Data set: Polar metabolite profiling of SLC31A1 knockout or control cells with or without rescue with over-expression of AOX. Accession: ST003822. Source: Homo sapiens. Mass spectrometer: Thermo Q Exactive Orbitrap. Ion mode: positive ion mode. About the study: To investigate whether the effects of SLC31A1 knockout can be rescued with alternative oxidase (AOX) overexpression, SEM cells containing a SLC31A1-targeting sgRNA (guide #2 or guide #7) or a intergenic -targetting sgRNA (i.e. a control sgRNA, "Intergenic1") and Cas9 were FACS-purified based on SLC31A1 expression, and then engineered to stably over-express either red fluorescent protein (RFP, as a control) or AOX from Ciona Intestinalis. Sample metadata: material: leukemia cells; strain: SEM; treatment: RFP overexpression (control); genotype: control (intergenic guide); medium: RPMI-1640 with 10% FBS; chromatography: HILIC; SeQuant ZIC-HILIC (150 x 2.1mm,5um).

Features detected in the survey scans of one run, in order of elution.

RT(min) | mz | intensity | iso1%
9.00 | 96.044 | 1.1e5 | -
9.00 | 200.068 | 8.3e4 | -
9.00 | 132.102 | 7.9e4 | -
9.00 | 393.115 | 6.7e4 | -
9.03 | 428.138 | 2.7e5 | -
9.03 | 147.125 | 2.7e5 | -
9.03 | 848.126 | 2.3e5 | -
9.03 | 85.052 | 2.2e5 | -
9.03 | 73.790 | 2.1e5 | -
9.03 | 416.066 | 1.4e5 | -
9.03 | 789.124 | 1.3e5 | -
9.03 | 449.068 | 9.0e4 | -
9.03 | 381.112 | 8.1e4 | -
9.03 | 235.092 | 7.4e4 | -
9.05 | 492.114 | 2.3e5 | -
9.05 | 225.039 | 1.2e5 | -
9.05 | 211.071 | 6.6e4 | -
9.05 | 168.085 | 6.3e4 | -
9.08 | 157.061 | 3.5e5 | -
9.08 | 155.043 | 2.6e5 | -
9.08 | 301.113 | 1.6e5 | -
9.08 | 309.092 | 1.3e5 | -
9.08 | 686.091 | 1.2e5 | -
9.08 | 513.156 | 8.5e4 | -
9.08 | 227.066 | 8.2e4 | -
9.08 | 146.045 | 7.8e4 | -
9.08 | 317.077 | 7.7e4 | -
9.10 | 88.039 | 3.4e5 | -
9.10 | 369.052 | 2.3e5 | -
9.10 | 200.055 | 1.5e5 | -
9.10 | 259.092 | 9.2e4 | -
9.10 | 231.061 | 9.0e4 | -
9.10 | 139.050 | 8.8e4 | -
9.10 | 70.029 | 6.7e4 | -
9.10 | 115.050 | 5.8e4 | -
9.10 | 363.031 | 4.5e4 | -
9.13 | 147.072 | 3.4e5 | -
9.13 | 346.063 | 1.9e5 | -
9.13 | 181.097 | 1.6e5 | -
9.13 | 127.039 | 1.1e5 | -
9.13 | 281.061 | 1.0e5 | -
9.13 | 373.074 | 1.0e5 | -
9.13 | 333.106 | 1.0e5 | -
9.13 | 332.097 | 1.0e5 | -
9.13 | 410.072 | 9.8e4 | -
9.13 | 431.057 | 7.6e4 | -
9.13 | 141.066 | 7.4e4 | -
9.13 | 271.043 | 7.0e4 | -
9.13 | 232.101 | 6.8e4 | -
9.13 | 366.101 | 6.1e4 | -
9.15 | 301.052 | 3.1e5 | -
9.15 | 248.124 | 3.0e5 | -
9.15 | 569.143 | 2.3e5 | -
9.15 | 188.055 | 2.1e5 | -
9.15 | 403.083 | 1.7e5 | -
9.15 | 267.097 | 1.4e5 | -
9.15 | 364.096 | 1.2e5 | -
9.15 | 434.096 | 1.2e5 | -
9.15 | 253.092 | 9.9e4 | -
9.15 | 254.087 | 9.0e4 | -
9.15 | 409.096 | 8.7e4 | -
9.15 | 427.098 | 6.9e4 | -
9.15 | 244.165 | 6.5e4 | -
9.15 | 234.097 | 5.9e4 | -
9.18 | 190.071 | 3.1e5 | -
9.18 | 444.133 | 2.1e5 | -
9.18 | 164.055 | 1.8e5 | -
9.18 | 316.063 | 1.7e5 | -
9.18 | 363.052 | 1.5e5 | -
9.18 | 416.087 | 1.3e5 | -
9.18 | 155.045 | 1.3e5 | -
9.18 | 449.089 | 1.3e5 | -
9.18 | 365.105 | 1.1e5 | -
9.18 | 486.144 | 1.0e5 | -
9.18 | 345.042 | 9.8e4 | -
9.18 | 183.076 | 8.7e4 | -
9.18 | 258.060 | 8.1e4 | -
9.18 | 124.063 | 8.0e4 | -
9.18 | 216.050 | 7.1e4 | -
9.18 | 176.055 | 6.9e4 | -
9.18 | 197.045 | 5.9e4 | -
9.18 | 320.107 | 5.8e4 | -
9.20 | 224.076 | 3.5e5 | -
9.20 | 473.118 | 2.0e5 | -
9.20 | 463.088 | 1.6e5 | -
9.20 | 359.059 | 7.1e4 | -
9.20 | 317.047 | 6.6e4 | -
9.20 | 405.112 | 6.5e4 | -
9.20 | 491.100 | 6.2e4 | -
9.20 | 451.106 | 5.9e4 | -
9.20 | 126.055 | 5.7e4 | -
9.20 | 386.128 | 5.7e4 | -
9.20 | 346.112 | 5.6e4 | -
9.20 | 298.039 | 5.0e4 | -
9.20 | 309.059 | 4.8e4 | -
9.23 | 340.086 | 2.9e5 | -
9.23 | 290.098 | 2.1e5 | -
9.23 | 180.087 | 2.0e5 | -
9.23 | 144.066 | 2.0e5 | -
9.23 | 410.128 | 1.8e5 | -
9.23 | 144.138 | 9.0e4 | -
9.23 | 128.071 | 8.6e4 | -
9.23 | 429.061 | 7.5e4 | -
9.23 | 323.144 | 6.7e4 | -
9.23 | 358.123 | 6.4e4 | -
9.23 | 414.103 | 6.3e4 | -
9.25 | 361.182 | 3.0e5 | -
9.25 | 339.070 | 2.5e5 | -
9.25 | 407.080 | 2.0e5 | -
9.25 | 323.107 | 2.0e5 | -
9.25 | 339.102 | 1.8e5 | -
9.25 | 389.070 | 9.8e4 | -
9.28 | 376.094 | 1.5e5 | -
9.28 | 196.060 | 1.5e5 | -
9.28 | 227.114 | 1.1e5 | -
9.28 | 305.086 | 1.1e5 | -
9.28 | 470.113 | 1.0e5 | -
9.28 | 152.070 | 5.8e4 | -
9.28 | 177.160 | 5.4e4 | -
9.30 | 347.095 | 2.5e5 | -
9.30 | 412.040 | 1.7e5 | -
9.30 | 556.147 | 1.3e5 | -
9.30 | 494.149 | 1.3e5 | -
9.30 | 507.113 | 1.1e5 | -
9.30 | 574.159 | 9.0e4 | -
9.33 | 110.057 | 3.3e5 | -
9.33 | 364.123 | 2.5e5 | -
9.33 | 101.060 | 1.5e5 | -
9.33 | 365.069 | 1.0e5 | -
9.33 | 227.103 | 9.8e4 | -
9.33 | 100.076 | 8.7e4 | -
9.33 | 144.077 | 7.0e4 | -
9.33 | 89.071 | 6.9e4 | -
9.35 | 172.060 | 2.7e5 | -
9.35 | 88.112 | 2.3e5 | -
9.35 | 327.007 | 1.9e5 | -
9.35 | 554.132 | 1.3e5 | -
9.35 | 602.155 | 1.2e5 | -
9.35 | 190.082 | 1.0e5 | -
9.35 | 528.156 | 1.0e5 | -
9.35 | 371.040 | 9.5e4 | -
9.35 | 75.031 | 8.0e4 | -
9.35 | 526.140 | 7.4e4 | -
9.35 | 138.092 | 6.8e4 | -
9.37 | 537.041 | 2.7e5 | -
9.37 | 317.082 | 1.5e5 | -
9.37 | 479.130 | 1.2e5 | -
9.37 | 572.143 | 9.6e4 | -
9.37 | 232.093 | 8.9e4 | -
9.37 | 226.038 | 8.1e4 | -
9.37 | 583.160 | 7.0e4 | -
9.37 | 165.113 | 5.9e4 | -
9.37 | 195.088 | 5.5e4 | -
9.37 | 245.113 | 4.9e4 | -
9.40 | 130.011 | 3.0e5 | -
9.40 | 295.113 | 2.9e5 | -
9.40 | 85.028 | 2.4e5 | -
9.40 | 475.047 | 1.6e5 | -
9.40 | 89.055 | 1.5e5 | -
9.40 | 80.049 | 1.1e5 | -
9.40 | 130.036 | 1.0e5 | -
9.40 | 192.024 | 1.0e5 | -
9.40 | 82.065 | 9.2e4 | -
9.40 | 512.124 | 6.4e4 | -
9.42 | 90.091 | 2.4e5 | -
9.42 | 238.045 | 2.3e5 | -
9.42 | 198.053 | 1.6e5 | -
9.42 | 153.071 | 1.5e5 | -
9.45 | 265.111 | 3.4e5 | -
9.45 | 113.107 | 2.8e5 | -
9.45 | 157.134 | 9.6e4 | -
9.45 | 95.060 | 7.7e4 | -
9.45 | 381.101 | 7.3e4 | -
9.47 | 399.128 | 3.6e5 | -
9.47 | 516.152 | 3.5e5 | -
9.47 | 122.096 | 1.9e5 | -
9.47 | 421.109 | 1.2e5 | -
9.47 | 80.973 | 8.3e4 | -
9.47 | 331.065 | 7.2e4 | -
9.50 | 71.072 | 1.8e5 | -
9.50 | 538.135 | 1.5e5 | -
9.50 | 131.056 | 9.1e4 | -
9.52 | 329.004 | 2.3e5 | -
9.52 | 173.201 | 2.1e5 | -
9.52 | 395.159 | 1.6e5 | -
9.52 | 269.099 | 1.0e5 | -
9.52 | 172.133 | 9.8e4 | -
9.55 | 222.029 | 2.8e5 | -
9.55 | 88.039 | 2.4e5 | -
9.55 | 871.194 | 2.4e5 | -
9.55 | 550.206 | 2.0e5 | -
9.55 | 76.458 | 1.4e5 | -
9.57 | 128.143 | 1.7e5 | -
9.57 | 321.044 | 1.6e5 | -
9.57 | 263.049 | 1.4e5 | -
9.57 | 178.123 | 1.2e5 | -
9.57 | 433.330 | 1.0e5 | -
9.60 | 71.073 | 2.9e5 | -
9.60 | 80.973 | 2.8e5 | -
9.60 | 321.053 | 2.4e5 | -
